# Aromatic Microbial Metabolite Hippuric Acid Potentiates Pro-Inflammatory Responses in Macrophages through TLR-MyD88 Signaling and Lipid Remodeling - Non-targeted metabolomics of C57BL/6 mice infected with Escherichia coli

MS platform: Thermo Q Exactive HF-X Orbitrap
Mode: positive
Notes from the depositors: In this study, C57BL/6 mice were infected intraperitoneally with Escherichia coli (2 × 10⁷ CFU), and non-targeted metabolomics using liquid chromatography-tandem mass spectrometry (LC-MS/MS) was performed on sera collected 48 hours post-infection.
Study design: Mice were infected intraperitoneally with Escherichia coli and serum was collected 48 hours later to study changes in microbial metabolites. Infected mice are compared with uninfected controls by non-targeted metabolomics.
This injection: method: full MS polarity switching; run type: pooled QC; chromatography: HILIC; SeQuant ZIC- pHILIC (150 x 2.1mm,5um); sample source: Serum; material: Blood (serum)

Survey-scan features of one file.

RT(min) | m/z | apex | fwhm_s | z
1.93 | 442.3534 | 9.7e5 | 9 | -
1.93 | 253.1551 | 8.6e5 | 51 | -
1.93 | 536.3355 | 7.4e5 | 10 | -
1.93 | 290.1965 | 5.2e5 | 10 | -
1.93 | 502.3173 | 4.7e5 | 8 | -
1.93 | 259.1696 | 4.3e5 | 9 | -
1.93 | 492.3094 | 4.0e5 | 6 | -
1.93 | 186.1129 | 3.4e5 | 15 | -
1.93 | 235.1698 | 3.3e5 | 12 | -
1.95 | 512.3357 | 5.5e6 | 4 | 1
1.95 | 355.2636 | 5.3e6 | 4 | 1
1.95 | 373.2742 | 3.7e6 | 4 | -
1.95 | 535.0359 | 3.4e6 | 7 | 1
1.95 | 342.2644 | 2.4e6 | 4 | -
1.95 | 344.2800 | 2.2e6 | 6 | -
1.95 | 343.2961 | 2.0e6 | 6 | -
1.95 | 386.2905 | 1.5e6 | 4 | -
1.95 | 414.3221 | 1.3e6 | 4 | -
1.95 | 184.1700 | 1.3e6 | 11 | -
1.95 | 416.3376 | 1.2e6 | 6 | -
1.95 | 349.2378 | 1.2e6 | 7 | -
1.95 | 185.1289 | 1.1e6 | 49 | -
1.95 | 560.3356 | 9.0e5 | 6 | -
1.95 | 138.0916 | 7.3e5 | 7 | -
1.95 | 177.1125 | 5.8e5 | 4 | -
1.95 | 199.1081 | 5.4e5 | 7 | -
1.95 | 166.0866 | 4.3e5 | 15 | -
1.95 | 116.1072 | 4.0e5 | 12 | -
1.97 | 91.0545 | 4.5e6 | 10 | -
1.97 | 266.1520 | 3.5e6 | 3 | -
1.97 | 180.0659 | 3.2e6 | 10 | -
1.97 | 172.0972 | 2.4e6 | 4 | -
1.97 | 89.0599 | 2.4e6 | 4 | -
1.97 | 105.0338 | 2.2e6 | 17 | -
1.97 | 222.0531 | 2.0e6 | 16 | -
1.97 | 133.0862 | 1.8e6 | 6 | -
1.97 | 160.0971 | 1.7e6 | 7 | -
1.97 | 143.0818 | 1.5e6 | 8 | -
1.97 | 200.1456 | 1.3e6 | 4 | -
1.97 | 251.1030 | 7.7e5 | 4 | -
